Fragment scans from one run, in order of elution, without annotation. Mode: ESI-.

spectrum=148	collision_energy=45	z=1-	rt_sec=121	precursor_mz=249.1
MZ | Abund
101.5 | 86
104.4 | 100
115.9 | 83
116.0 | 83
123.6 | 87
124.7 | 81
129.3 | 83
169.2 | 90
187.1 | 79
192.1 | 93

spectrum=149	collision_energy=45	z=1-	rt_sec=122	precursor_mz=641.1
MZ | Abund
104.6 | 75
108.1 | 100
111.2 | 86
125.3 | 90
134.3 | 76
152.1 | 91
161.7 | 92
198.2 | 89
202.6 | 81
208.8 | 85
211.1 | 80
258.6 | 97
281.9 | 84
313.8 | 91
404.0 | 80
412.8 | 92
434.5 | 81
556.3 | 80

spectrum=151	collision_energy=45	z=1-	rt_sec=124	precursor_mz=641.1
MZ | Abund
103.9 | 76
112.7 | 81
123.2 | 100
124.2 | 87
147.1 | 96
162.0 | 93
180.1 | 85
184.7 | 80
219.7 | 84
268.3 | 89
309.4 | 91

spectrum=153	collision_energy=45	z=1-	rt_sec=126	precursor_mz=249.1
MZ | Abund
104.7 | 60
111.4 | 59
112.2 | 64
114.3 | 61
115.4 | 57
129.9 | 69
134.0 | 67
176.2 | 62
176.9 | 62
182.8 | 61
184.1 | 74
211.8 | 69
220.6 | 54
241.5 | 76
249.1 | 100

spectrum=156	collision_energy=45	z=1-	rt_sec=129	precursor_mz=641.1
MZ | Abund
105.1 | 78
109.4 | 81
112.7 | 92
130.3 | 100
162.0 | 75
164.3 | 90
165.9 | 93
176.4 | 92
180.7 | 93
186.2 | 82
189.1 | 100
203.4 | 88
242.7 | 80
384.5 | 97
403.4 | 95
421.3 | 92
493.9 | 83
590.8 | 92

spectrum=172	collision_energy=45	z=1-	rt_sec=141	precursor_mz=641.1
MZ | Abund
131.1 | 82
136.4 | 69
147.6 | 82
154.6 | 87
182.2 | 80
185.0 | 75
205.9 | 82
300.5 | 79
313.9 | 100
399.6 | 84
586.9 | 97

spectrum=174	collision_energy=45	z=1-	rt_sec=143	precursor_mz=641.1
MZ | Abund
103.3 | 87
113.2 | 83
132.6 | 81
167.0 | 88
192.1 | 81
226.0 | 77
293.2 | 92
388.4 | 99
403.3 | 90
452.4 | 100
530.4 | 79
545.5 | 95

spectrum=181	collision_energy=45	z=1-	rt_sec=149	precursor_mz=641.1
MZ | Abund
102.6 | 60
127.4 | 67
128.1 | 64
131.2 | 77
135.6 | 100
157.8 | 71
259.5 | 90
274.9 | 68
281.3 | 63
390.4 | 74
391.7 | 62
403.1 | 69
431.7 | 71
437.6 | 71
483.1 | 62
493.0 | 70
521.2 | 73
551.7 | 74

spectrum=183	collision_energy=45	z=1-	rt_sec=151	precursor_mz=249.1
MZ | Abund
109.4 | 90
119.8 | 81
121.5 | 81
129.7 | 93
137.6 | 74
144.8 | 88
153.2 | 84
180.4 | 77
182.7 | 87
187.7 | 88
193.3 | 92
202.7 | 100

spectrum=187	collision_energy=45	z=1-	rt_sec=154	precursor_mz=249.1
MZ | Abund
129.7 | 81
141.9 | 66
145.5 | 80
147.0 | 79
157.8 | 65
178.2 | 81
178.7 | 85
183.4 | 78
249.1 | 100

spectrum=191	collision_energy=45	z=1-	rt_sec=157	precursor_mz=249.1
MZ | Abund
115.0 | 70
122.2 | 77
136.3 | 76
141.8 | 100
150.8 | 80
161.1 | 93
163.7 | 76
215.0 | 72
239.9 | 85

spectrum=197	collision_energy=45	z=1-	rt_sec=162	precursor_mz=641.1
MZ | Abund
105.5 | 79
105.5 | 72
112.2 | 65
147.8 | 75
188.8 | 88
233.7 | 75
258.5 | 76
270.7 | 86
297.9 | 100
328.4 | 81
450.4 | 74
590.2 | 84

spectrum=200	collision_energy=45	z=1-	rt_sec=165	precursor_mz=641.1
MZ | Abund
100.7 | 81
102.2 | 69
108.8 | 79
123.0 | 67
125.3 | 77
133.2 | 73
136.5 | 75
141.3 | 66
152.7 | 84
158.0 | 72
163.6 | 91
170.7 | 100
179.1 | 84
185.6 | 98
187.2 | 69
189.5 | 74
190.1 | 77
227.4 | 98
235.1 | 77
253.6 | 75
297.6 | 99
305.1 | 70
342.5 | 95
495.2 | 73
533.9 | 84
556.0 | 82
612.9 | 77

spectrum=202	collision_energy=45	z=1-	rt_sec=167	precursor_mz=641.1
MZ | Abund
110.0 | 80
133.3 | 77
137.6 | 76
144.3 | 66
146.1 | 84
158.3 | 72
175.9 | 100
183.1 | 86
324.3 | 95
368.6 | 65
378.8 | 91

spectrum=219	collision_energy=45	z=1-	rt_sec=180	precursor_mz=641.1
MZ | Abund
117.5 | 76
122.3 | 84
139.9 | 85
144.7 | 98
148.4 | 76
152.6 | 76
156.8 | 81
163.8 | 95
188.1 | 86
249.4 | 90
326.9 | 94
344.1 | 75
372.2 | 79
386.9 | 77
477.4 | 100
547.9 | 86

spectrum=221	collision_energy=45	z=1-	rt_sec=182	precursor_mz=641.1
MZ | Abund
108.9 | 90
114.0 | 90
124.6 | 100
305.1 | 97
372.4 | 85
587.4 | 96
588.5 | 92

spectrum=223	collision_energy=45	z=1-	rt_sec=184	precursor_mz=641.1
MZ | Abund
102.7 | 81
107.4 | 89
107.7 | 100
153.3 | 90
156.1 | 94
171.6 | 98
197.7 | 86
241.8 | 88
316.8 | 83
477.5 | 89

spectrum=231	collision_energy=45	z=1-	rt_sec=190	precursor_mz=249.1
MZ | Abund
104.7 | 100
124.6 | 92
148.8 | 85
156.8 | 85
163.9 | 100
170.3 | 95
189.7 | 85

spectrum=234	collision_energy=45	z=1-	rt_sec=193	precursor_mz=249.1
MZ | Abund
105.7 | 49
121.6 | 46
130.3 | 52
146.4 | 42
147.4 | 49
166.2 | 55
189.4 | 49
214.0 | 46
215.5 | 53
224.7 | 44
249.2 | 100

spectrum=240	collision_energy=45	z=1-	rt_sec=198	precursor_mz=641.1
MZ | Abund
100.4 | 67
113.2 | 65
115.2 | 76
120.6 | 85
149.2 | 75
149.3 | 78
152.8 | 72
166.3 | 95
230.7 | 68
235.3 | 72
290.6 | 74
300.3 | 71
348.9 | 100
422.7 | 73
495.2 | 88

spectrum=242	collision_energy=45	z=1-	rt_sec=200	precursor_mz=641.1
MZ | Abund
122.7 | 73
143.4 | 64
164.5 | 91
186.0 | 87
187.7 | 82
198.1 | 74
204.7 | 76
271.3 | 71
306.2 | 81
338.2 | 71
395.6 | 79
460.8 | 100
466.5 | 72
468.4 | 71
489.9 | 80
513.6 | 85
578.2 | 83
587.4 | 77
610.8 | 75

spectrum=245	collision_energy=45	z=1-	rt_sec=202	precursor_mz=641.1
MZ | Abund
110.4 | 98
115.7 | 85
116.6 | 100
120.3 | 88
124.0 | 85
130.0 | 90
153.2 | 90
155.3 | 88
165.4 | 98
187.2 | 91
199.9 | 98
228.1 | 94
272.0 | 98
592.6 | 99
595.8 | 93
607.4 | 90

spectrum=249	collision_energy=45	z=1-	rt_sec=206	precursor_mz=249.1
MZ | Abund
103.3 | 96
114.3 | 84
131.2 | 100
150.5 | 80
162.8 | 85
199.1 | 91
231.6 | 94
240.8 | 75

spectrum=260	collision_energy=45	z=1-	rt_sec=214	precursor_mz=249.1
MZ | Abund
122.6 | 99
143.5 | 73
160.7 | 76
199.5 | 74
205.7 | 100
211.4 | 76
235.8 | 77

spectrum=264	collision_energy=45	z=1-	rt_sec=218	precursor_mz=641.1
MZ | Abund
103.3 | 96
105.0 | 85
112.4 | 95
142.8 | 89
144.2 | 97
157.8 | 93
179.3 | 92
234.4 | 99
260.9 | 94
319.2 | 100

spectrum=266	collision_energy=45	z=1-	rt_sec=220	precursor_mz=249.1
MZ | Abund
100.3 | 89
103.6 | 88
123.4 | 96
124.5 | 90
128.2 | 82
154.7 | 79
188.4 | 84
207.3 | 90
234.1 | 100

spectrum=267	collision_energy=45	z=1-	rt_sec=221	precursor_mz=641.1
MZ | Abund
112.9 | 80
115.5 | 82
118.8 | 71
134.3 | 86
138.4 | 98
139.2 | 74
167.5 | 86
183.8 | 82
202.3 | 100
214.8 | 84
262.9 | 100
274.2 | 87
284.0 | 78
300.3 | 88
309.8 | 90
321.5 | 87
353.9 | 77
509.9 | 77
529.3 | 75
535.7 | 72
604.1 | 75

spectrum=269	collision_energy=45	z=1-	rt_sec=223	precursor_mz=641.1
MZ | Abund
103.3 | 57
159.3 | 56
163.0 | 58
164.2 | 69
169.2 | 65
193.1 | 70
201.4 | 68
209.8 | 66
217.5 | 73
231.0 | 55
244.5 | 56
306.9 | 59
331.9 | 72
398.0 | 61
442.1 | 69
463.4 | 67
520.9 | 67
543.0 | 100
547.9 | 61
638.8 | 62

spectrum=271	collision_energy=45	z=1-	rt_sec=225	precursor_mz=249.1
MZ | Abund
106.8 | 55
108.5 | 39
114.2 | 48
114.4 | 45
125.4 | 50
130.9 | 50
132.3 | 43
134.5 | 44
136.3 | 52
137.7 | 61
144.1 | 49
162.7 | 50
193.9 | 47
249.1 | 100

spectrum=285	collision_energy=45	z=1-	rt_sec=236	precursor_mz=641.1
MZ | Abund
108.8 | 78
115.7 | 83
123.7 | 82
134.7 | 94
142.6 | 76
166.7 | 96
202.1 | 76
218.4 | 99
231.0 | 76
244.2 | 81
260.1 | 90
264.1 | 95
392.0 | 82
433.7 | 100
567.0 | 87

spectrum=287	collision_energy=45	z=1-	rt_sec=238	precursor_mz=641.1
MZ | Abund
129.0 | 77
129.0 | 78
129.8 | 87
135.7 | 92
140.8 | 91
152.8 | 81
161.9 | 96
166.3 | 93
174.5 | 90
181.1 | 95
247.5 | 93
413.8 | 90
421.8 | 95
431.2 | 100
503.9 | 95
604.5 | 89

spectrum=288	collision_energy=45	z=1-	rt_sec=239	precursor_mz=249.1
MZ | Abund
133.0 | 90
139.1 | 99
168.8 | 100
178.2 | 95

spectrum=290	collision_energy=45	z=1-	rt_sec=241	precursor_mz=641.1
MZ | Abund
102.8 | 79
103.4 | 91
103.6 | 82
125.8 | 78
128.4 | 100
129.9 | 81
155.9 | 82
195.9 | 74
208.4 | 84
209.6 | 84
282.1 | 81
285.7 | 84
334.6 | 90
474.8 | 79
503.7 | 80
588.5 | 85

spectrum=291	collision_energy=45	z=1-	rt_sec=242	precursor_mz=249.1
MZ | Abund
100.0 | 80
115.9 | 100
120.5 | 73
135.9 | 83
146.0 | 93
152.7 | 80
168.6 | 96
190.3 | 85
199.2 | 81
204.6 | 82

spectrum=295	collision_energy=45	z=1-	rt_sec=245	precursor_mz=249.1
MZ | Abund
103.6 | 78
118.9 | 93
134.9 | 85
136.9 | 94
138.7 | 84
157.7 | 81
168.1 | 98
171.2 | 100
181.7 | 82
216.1 | 86
218.6 | 93

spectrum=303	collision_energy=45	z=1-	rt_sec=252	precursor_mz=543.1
MZ | Abund
119.3 | 97
125.2 | 93
128.3 | 81
135.6 | 88
147.1 | 95
175.2 | 86
195.1 | 91
256.1 | 90
272.2 | 99
303.9 | 93
327.8 | 83
428.5 | 92
457.3 | 100
487.9 | 83
536.9 | 90

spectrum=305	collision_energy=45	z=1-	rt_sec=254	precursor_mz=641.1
MZ | Abund
103.1 | 74
129.6 | 78
220.5 | 77
231.0 | 75
232.1 | 100
398.8 | 78
447.2 | 74
585.4 | 76

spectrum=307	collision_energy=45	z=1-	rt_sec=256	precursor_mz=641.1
MZ | Abund
107.7 | 77
110.4 | 82
127.0 | 83
128.8 | 77
130.2 | 96
151.3 | 77
160.6 | 100
173.1 | 82
180.8 | 80
185.4 | 92
206.9 | 83
232.0 | 82
273.8 | 77
314.1 | 88
336.8 | 75
336.8 | 80
389.3 | 79
588.5 | 84

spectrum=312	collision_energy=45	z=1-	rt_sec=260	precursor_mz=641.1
MZ | Abund
101.7 | 97
121.3 | 85
123.0 | 96
138.4 | 95
183.2 | 82
184.6 | 89
188.3 | 72
239.4 | 81
242.5 | 81
281.7 | 85
338.3 | 94
422.5 | 98
439.9 | 100
543.1 | 97
543.2 | 96
581.7 | 84

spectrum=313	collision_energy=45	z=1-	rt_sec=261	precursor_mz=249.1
MZ | Abund
100.1 | 94
123.5 | 86
137.4 | 79
164.0 | 100
177.5 | 82
190.1 | 71
220.0 | 79
230.9 | 76
234.4 | 78
237.2 | 67

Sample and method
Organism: Hevea confusa
Acquired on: Thermo LTQ XL
Sample: material: latex; method: negative mode, reversed phase C18; sample source: Latex; chromatography: Reversed phase; CERI L-column3 C18 Metal-Free column (100 x 2mm, 2µm)
Title: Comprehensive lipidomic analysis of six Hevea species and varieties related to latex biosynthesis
